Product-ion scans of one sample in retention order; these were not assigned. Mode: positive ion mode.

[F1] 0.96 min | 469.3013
147.1161 8
185.1296 4
199.1469 5
213.1625 11
227.1804 4
245.1526 7
273.1826 6
327.1484 5
337.2484 4
355.2628 100
356.2692 20
357.2655 8
373.2704 8
411.2223 6
417.2343 5
429.2358 5
431.2407 4
431.2802 30
447.2466 8
448.2410 7
465.2524 28
466.2553 10

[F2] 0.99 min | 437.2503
247.0845 6
319.1371 7
335.1848 7
393.2281 7
419.2397 20
435.2366 27
437.2524 100

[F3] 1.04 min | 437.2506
223.0934 10
235.1018 5
251.1608 5
261.0995 5
267.1571 5
281.0896 5
319.1440 5
417.2225 6
419.2374 5
435.2328 58
437.2506 100

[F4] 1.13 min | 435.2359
167.1407 4
197.0110 4
227.0639 4
249.1472 5
277.0935 4
277.1776 7
327.1819 6
335.1865 5
343.2331 4
361.2391 6
362.2423 4
385.1977 4
435.2365 100

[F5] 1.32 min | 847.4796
305.2058 6
315.1505 4
331.1208 5
333.1558 5
335.1815 6
343.1715 4
362.2388 6
417.2213 15
419.2181 7
421.2565 8
427.2430 6
433.1917 5
435.1766 5
435.2353 100
436.2392 27
437.2453 31
438.2507 12
451.2263 14
453.2470 16
467.1732 6
469.2710 4

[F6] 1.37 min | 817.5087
329.2475 4
335.1813 2
359.2242 6
373.2695 2
377.2224 2
403.2458 26
404.2440 4
405.2598 21
406.2634 6
417.2242 12
418.2140 3
419.2083 5
419.2378 10
420.2440 3
421.2557 15
422.2590 4
423.2726 4
435.2356 100
436.2390 30
437.2446 16
438.2458 5
439.2505 4

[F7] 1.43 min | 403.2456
229.0755 7
247.0867 9
287.1700 10
301.1078 5
385.2341 4
403.2477 100

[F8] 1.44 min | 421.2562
205.0834 12
267.1277 9
273.1378 5
285.1375 34
286.1428 5
287.1682 4
303.1484 100
304.1499 11
345.1378 4
375.2148 24
376.2214 12
419.2411 14
421.2545 42

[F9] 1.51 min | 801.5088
177.0536 4
209.0768 3
355.2630 5
375.2118 18
379.2009 5
383.2136 4
401.2314 6
403.2474 73
404.2490 20
405.2609 22
406.2544 3
413.2658 4
417.2229 5
418.2290 6
419.2401 46
420.2003 3
420.2460 10
421.2550 100
422.2590 17
423.2641 15
424.2752 5
437.2277 6

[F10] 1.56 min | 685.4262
303.1513 5
305.1092 4
305.1718 100
306.1767 19
307.1778 4
345.2049 4
347.2204 5
361.1984 4
369.1635 3
384.2081 4
401.2279 14
402.2413 4
403.2459 52
404.2465 10
405.1847 3
405.2596 25
406.2635 6
407.2721 3
413.2665 8
421.2462 4
455.2338 3
459.2716 3

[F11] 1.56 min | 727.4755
286.1428 6
303.1469 15
304.1565 7
305.1711 7
325.1573 5
345.1660 7
347.2194 72
348.2220 24
383.2104 11
393.2030 5
401.2271 13
402.2309 6
403.2453 100
404.2521 18
405.2587 28
413.2691 8
421.2489 8
423.2532 7
437.2248 12
459.2737 6
495.2993 9
496.3048 13

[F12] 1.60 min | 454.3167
147.1178 5
175.1470 6
215.1803 5
227.1750 6
228.1827 5
241.1936 6
245.1507 5
247.1661 7
261.1818 5
281.1312 5
303.1493 8
317.1474 6
349.1669 7
355.2635 100
356.2669 39
385.2400 5
401.2734 12

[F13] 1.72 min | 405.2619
149.1317 4
189.1617 3
247.0831 4
248.0842 4
287.1708 10
289.1669 3
295.1637 4
303.1483 5
329.1616 8
348.2944 4
387.2476 3
403.2466 29
405.2623 100

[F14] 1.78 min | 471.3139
147.1158 9
149.1324 8
161.1317 8
163.1138 4
163.1488 11
175.1492 8
189.1626 5
193.1225 4
195.1373 16
201.1650 12
207.1349 5
215.1801 8
221.1539 5
229.1943 7
247.1699 6
261.1840 6
275.2016 8
357.2799 100
358.2838 26
359.2863 4
449.2593 10
450.2607 4

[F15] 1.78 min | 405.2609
145.0999 11
147.1197 7
159.1139 5
161.1327 13
175.1132 6
183.1197 4
199.1511 10
209.1358 4
213.1647 18
226.1701 4
227.1471 7
227.1792 6
320.2465 4
337.2493 4
369.2820 24
370.2769 5
403.2457 31
405.2616 100

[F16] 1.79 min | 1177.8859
339.2686 3
357.2792 100
358.2826 27
359.2855 3
375.2896 11
376.2930 3
785.5925 2

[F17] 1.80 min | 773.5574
263.2012 4
289.2179 17
290.2184 3
291.2297 4
305.2139 3
317.2482 5
327.2324 12
328.2347 4
329.2484 3
343.2273 2
345.2431 100
346.2457 17
347.2547 9
349.2331 6
355.2436 5
357.2785 10
363.2519 24
364.2561 5
365.2675 6
385.2151 3
405.2625 3

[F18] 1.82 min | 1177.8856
339.2686 3
357.2795 100
358.2828 26
359.2863 3
375.2903 11
376.2932 3
785.5934 2

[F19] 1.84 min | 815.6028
259.1713 2
319.2422 3
337.2529 8
357.2788 7
358.2831 2
369.2791 100
370.2825 27
371.2877 4
387.2903 50
388.2933 15
389.2976 2
405.2616 2
405.3032 3
421.2570 6
435.2351 2

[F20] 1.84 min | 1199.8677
357.2804 11
358.2820 3
415.2823 100
416.2851 26
417.2871 3
433.2925 29
434.2963 9
807.5764 4

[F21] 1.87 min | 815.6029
337.2562 11
345.2458 5
357.2759 5
369.2793 100
370.2823 27
371.2898 5
387.2900 41
388.2902 10
401.2220 5
403.2435 18
404.2487 6
405.2617 43
406.2630 9
419.2433 9
421.2550 13
422.2596 6
433.2188 6
435.2340 31
436.2407 7
437.2157 7
437.2433 11
439.2367 6

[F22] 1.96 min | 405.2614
213.1664 1
247.0845 2
281.1719 16
282.1768 3
315.1880 2
317.2089 6
319.1894 2
327.0876 2
333.1720 2
335.2116 2
361.2039 3
379.2109 7
380.2118 2
403.2458 19
405.2610 100

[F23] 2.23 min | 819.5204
149.0577 2
205.0834 13
251.1616 4
261.1837 2
319.1875 9
345.2004 5
346.2117 8
375.2129 8
403.2445 9
404.2504 2
405.2600 7
419.2396 2
421.2556 100
422.2594 26
423.2632 4
439.2226 6

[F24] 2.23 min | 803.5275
205.0831 6
317.2077 2
319.1884 7
345.2021 3
375.2130 8
403.2463 36
404.2486 9
405.2609 100
406.2660 26
407.2682 5
421.2555 48
422.2597 12
423.2641 3
439.2301 2

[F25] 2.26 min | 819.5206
149.0554 5
251.1628 4
277.1756 2
307.1891 3
319.1875 2
341.1629 3
345.2015 4
346.2112 4
375.2137 20
376.2157 3
403.2436 11
404.2509 3
405.2588 10
406.2622 2
419.2369 4
421.2561 100
422.2586 22
423.2669 5
439.2216 7
440.2249 2

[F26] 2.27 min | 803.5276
149.0590 9
307.1917 5
319.1906 5
345.2039 3
375.2139 21
376.2166 6
387.2544 4
401.2398 3
403.2460 96
404.2486 27
405.2612 76
406.2635 20
407.2340 3
407.2727 5
419.2354 4
421.2559 100
422.2593 25
423.2603 5
425.2267 4
439.2258 8
440.2259 3
441.2217 3

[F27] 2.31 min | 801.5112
149.0553 3
319.1888 2
375.2154 11
376.2162 4
385.2338 3
387.2483 3
403.2460 100
404.2500 32
405.2622 15
406.2634 3
419.2406 3
420.2450 2
421.2561 48
422.2628 13
423.2576 3
437.2243 3
439.2267 3

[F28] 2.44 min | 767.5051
289.2166 3
317.2093 6
331.2616 3
345.2453 4
383.2195 3
384.2216 3
385.2356 22
386.2381 8
387.2514 55
388.2545 15
389.2610 4
403.2455 100
404.2489 27
405.2486 6
437.2236 3

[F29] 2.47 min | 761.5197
159.0817 11
249.1859 15
267.1966 15
289.2158 74
290.2217 12
317.2450 14
327.2309 34
328.2343 9
329.2505 7
345.2430 100
346.2479 24
347.2553 8
363.2532 30
381.2620 11
383.2188 38
384.2244 14
385.2346 22
403.2452 61
404.2496 9
439.2190 7
703.4777 15
704.4861 6

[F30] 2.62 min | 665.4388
303.1933 6
385.2349 100
386.2386 24
387.2492 17
388.2498 3
403.2327 4

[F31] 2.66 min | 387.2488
154.9840 5
159.1128 6
161.1329 5
170.9564 6
331.2609 5
367.1569 5
385.2363 100
387.2448 20

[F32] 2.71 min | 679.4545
317.2090 42
318.2115 9
385.2352 100
386.2381 25
387.2460 8
389.2664 9

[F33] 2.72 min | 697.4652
295.1498 5
317.2092 19
318.2090 3
401.2274 11
402.2292 2
403.2461 100
404.2490 26
405.2572 12
406.2675 3
407.2183 4
419.2107 2
421.2411 3
423.2488 2
424.2456 2

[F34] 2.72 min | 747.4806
311.1446 2
317.2131 3
331.2619 2
345.2447 3
346.2446 2
347.2215 2
365.2310 3
367.2438 2
384.2048 2
385.2348 100
386.2377 23
387.2501 15
388.2512 3
389.2651 34
390.2742 4
403.2414 11
404.2511 2
405.2310 2
421.2133 3
421.2444 3
451.2251 3
453.2336 4

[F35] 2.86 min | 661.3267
251.0874 4
281.1328 5
289.2197 4
291.1967 4
303.1518 4
319.2246 8
321.2047 37
321.2400 100
322.2019 5
322.2492 18
323.1516 4
323.2184 5
325.1624 4
341.0890 8
345.2495 8
355.2190 3
363.0763 58
364.0742 14
381.0873 5
389.2639 4
403.2417 11

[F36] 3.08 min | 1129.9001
149.1322 3
163.1479 3
169.1224 3
177.1636 3
191.1794 2
195.1376 3
209.1537 2
223.1694 3
245.2268 2
249.1851 3
263.2015 3
323.2738 5
341.2841 15
342.2877 3
359.2950 100
360.2982 27
361.3018 3

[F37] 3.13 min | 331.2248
145.1001 8
147.1160 39
149.0977 6
159.1145 14
161.1340 16
315.2633 5
331.2263 100

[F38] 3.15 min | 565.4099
147.1167 4
159.1180 6
161.1318 3
175.1494 3
199.1470 5
211.1449 3
213.1656 7
225.1661 3
227.1446 6
241.1929 3
245.1524 10
259.1696 4
261.1812 4
319.2416 7
337.2527 14
338.2553 5
355.2633 100
356.2665 24
357.2704 8
373.2708 5
511.3767 10
512.3836 4

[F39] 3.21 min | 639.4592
295.1141 3
319.1428 3
321.2129 6
331.2245 39
332.2294 12
339.2211 60
340.2236 14
341.0939 3
341.2138 3
343.2192 2
355.1035 3
357.1465 3
357.2311 89
358.2381 17
359.2337 2
367.2050 3
375.2417 100
376.2050 4
376.2472 17
377.2446 4
380.2443 3
637.3683 3

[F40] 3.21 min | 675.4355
323.2208 11
323.2556 22
324.2230 2
324.2594 2
331.2249 57
332.2286 10
367.2004 36
367.2435 3
368.2052 8
369.1981 11
370.2025 3
377.0918 100
378.0948 17
379.2432 2
395.1005 5

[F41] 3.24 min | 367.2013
145.0999 5
149.0948 4
151.1176 3
159.1169 8
175.1496 4
231.1703 3
291.2307 3
329.2480 6
331.2257 100
332.2278 26
333.2349 3
341.2577 5
347.2629 4
367.2019 17

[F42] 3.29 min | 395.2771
147.0803 5
149.0586 6
162.1381 6
163.1501 5
173.1318 8
175.1498 6
179.1453 9
209.0814 5
249.1811 6
261.1828 5
275.1164 6
275.1987 5
315.2241 5
317.2477 7
343.2260 6
345.2429 8
365.1971 11
383.2160 7
395.2757 100

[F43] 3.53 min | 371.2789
147.1160 4
149.1320 5
151.1477 4
165.0696 22
166.0768 40
167.0819 10
175.1487 20
176.1513 4
180.0926 10
181.1034 7
193.1580 12
199.1126 4
211.1667 5
229.1783 4
243.0574 11
256.1237 7
261.0678 24
262.0703 4
273.1846 4
279.0781 15
355.2625 4
369.1248 100

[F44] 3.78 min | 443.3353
161.1293 4
163.1463 7
173.1323 5
181.1582 8
229.1823 3
237.1856 5
279.1259 3
369.2360 4
370.2710 5
405.2271 3
405.2988 17
406.3052 6
429.3065 3
443.3345 100

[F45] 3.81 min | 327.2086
145.1004 98
147.1171 92
149.1313 36
159.1165 33
161.1316 53
163.1500 35
175.1458 76
184.2033 42
186.2199 100
189.1642 37
190.1680 28
245.2262 29
273.2212 84
291.2336 58
327.2120 35

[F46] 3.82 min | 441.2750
145.1003 12
147.1199 20
149.0966 7
173.1313 14
187.1510 8
207.1316 7
223.1673 8
317.2511 8
318.2437 7
319.1395 8
329.2468 11
347.1939 7
347.2495 11
365.2038 14
371.2519 9
383.2068 14
403.2027 8
403.2880 8
405.2981 100
406.2964 21
441.2726 11

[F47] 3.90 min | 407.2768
145.0997 3
147.1170 3
149.0919 2
159.1167 3
161.1319 4
225.1182 2
237.1440 7
251.1606 38
252.1662 7
273.2201 3
275.2329 4
289.2148 4
371.2566 100
372.2599 26
373.2621 5
405.2307 6
405.3005 4
407.2767 25

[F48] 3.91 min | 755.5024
251.1608 17
252.1645 2
371.2557 100
372.2595 26
373.2614 3
405.2911 2
407.2340 15
407.2755 16
408.2384 3
408.2798 6
409.2294 4

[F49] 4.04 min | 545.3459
147.1168 2
153.1255 3
175.1518 2
185.1354 2
310.1594 2
317.2092 9
329.2579 2
343.2296 2
347.2546 3
385.2307 3
389.2422 2
401.2264 3
403.2456 67
404.2484 13
404.2996 2
405.2450 5
459.3069 4
460.3127 2
543.2899 3
543.3513 6
545.3478 100

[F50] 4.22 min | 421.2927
145.1009 14
147.0794 8
147.1176 8
163.1079 5
251.1617 100
252.1643 10
265.1794 5
289.2156 25
290.2207 9
291.2344 5
301.2515 8
305.2115 5
311.2380 5
319.2605 10
323.2263 5
329.2476 33
330.2511 11
345.2411 16
347.2557 6
365.2711 5
419.3171 6
421.2948 71

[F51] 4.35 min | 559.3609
149.1314 4
153.1270 5
161.1321 3
163.1466 5
175.1462 4
189.1634 3
201.1658 6
213.1636 3
215.1798 5
275.1990 4
317.2106 3
321.2577 12
339.2677 19
357.2779 18
385.2305 6
403.2442 76
404.2491 14
405.2511 3
417.3031 3
527.4090 8
557.3868 10
559.3622 100

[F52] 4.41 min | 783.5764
149.1319 8
177.1663 8
205.0841 11
223.1678 8
249.1840 8
291.2304 7
329.2419 7
331.2683 10
337.2549 9
345.2430 10
355.2627 100
356.2661 29
357.2787 12
373.2768 16
373.3092 28
374.3093 8
375.2135 26
387.2530 14
403.2470 12
405.2177 15
405.2939 18
781.4830 11

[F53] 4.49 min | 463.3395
145.0668 4
145.1002 7
147.1179 10
159.1183 6
163.1514 5
223.0668 7
321.2396 50
322.2416 7
331.2661 25
332.2689 11
333.2350 4
371.2607 4
403.2438 5
429.3002 6
460.3137 26
461.3205 20
463.3386 100

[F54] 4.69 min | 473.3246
149.1347 6
163.1511 6
175.1500 7
226.1776 6
289.2140 5
303.1506 13
307.2288 8
317.2099 35
318.2118 11
323.1932 5
331.2244 31
332.2253 14
341.2030 13
345.2475 8
359.2120 10
363.2566 6
471.3347 5
473.3272 100

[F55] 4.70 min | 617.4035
155.0674 5
241.1928 4
249.1837 4
269.1353 100
270.1423 13
291.2341 5
347.2674 4
357.2794 5
371.2545 6
393.9720 8
403.2440 5
405.2626 7
415.9688 4
433.2225 5
455.9946 4
475.9902 6
477.9926 6
485.3255 6
540.0063 29
558.0185 8
615.4196 11
617.4027 53

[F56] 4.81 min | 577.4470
145.1003 18
147.1154 17
149.1329 32
159.1155 15
161.1308 24
163.1495 19
185.1523 16
189.1646 17
195.1371 21
201.1651 17
215.1777 14
217.1937 12
275.1990 18
321.2555 32
329.2492 29
339.2673 58
340.2737 28
345.2431 37
357.2766 100
541.4282 33
574.3782 16
575.4122 33

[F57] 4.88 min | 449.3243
145.1016 4
149.1318 2
153.1270 3
159.1202 3
161.1308 4
163.1115 3
175.1509 2
235.2073 2
237.1486 3
249.1832 3
251.1620 100
252.1657 9
263.2020 11
264.2073 3
291.2322 2
446.3355 4
447.2990 2
447.3440 3
449.3237 68

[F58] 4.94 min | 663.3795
147.1158 16
159.1173 15
163.1488 21
227.1661 17
245.1730 22
249.1854 16
289.2160 16
327.2311 27
329.2485 27
335.2309 16
337.2519 38
338.2576 19
345.2435 18
347.2567 24
363.2108 18
381.2225 19
417.1927 16
419.1945 16
591.4776 23
609.4891 100
610.4947 54
661.4530 19

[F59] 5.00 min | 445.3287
147.1180 5
225.0412 6
233.1968 4
331.2596 4
375.2512 3
443.3190 56
445.3286 100

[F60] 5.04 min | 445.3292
145.1015 10
147.1169 11
161.1335 5
177.1543 5
181.0797 5
183.0647 5
292.2325 5
315.2779 5
331.2628 9
443.3272 26
445.3296 100

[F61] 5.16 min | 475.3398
145.0992 4
173.0928 4
197.1166 4
263.1617 9
277.1827 8
291.1942 30
292.1969 10
313.2545 4
473.3453 10
475.3389 100

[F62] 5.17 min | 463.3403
145.1028 3
149.0959 5
149.1334 6
150.1357 2
159.1179 3
161.1325 3
167.1427 3
175.1492 3
193.0864 3
199.1497 3
251.1615 95
252.1618 15
253.1726 4
263.2006 24
264.2042 3
265.1784 4
291.2331 3
309.1985 3
360.3256 3
429.3029 3
460.3150 3
463.3401 100

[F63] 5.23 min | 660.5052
149.1322 9
159.1186 13
271.2157 8
289.2182 17
305.2456 9
327.2285 12
345.2469 11
357.2755 16
361.3136 85
362.3145 34
413.2672 13
431.2795 86
432.2843 34
491.3647 9
657.4716 100
658.4739 67

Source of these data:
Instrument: maXis
Preparation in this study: Chemically synthesized acyl ester mixtures; LC-MS/MS on Bruker maXis HD Q-ToF, Kinetex polar C18 column, water/acetonitrile with 0.1% formic acid gradient, positive mode.
Run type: standard
Method: LC-MS/MS, maXis Q-ToF, positive mode
Material: synthetic acyl ester mixture with fatty acid C22:3
Title: Synthetic mixtures of acyl esters
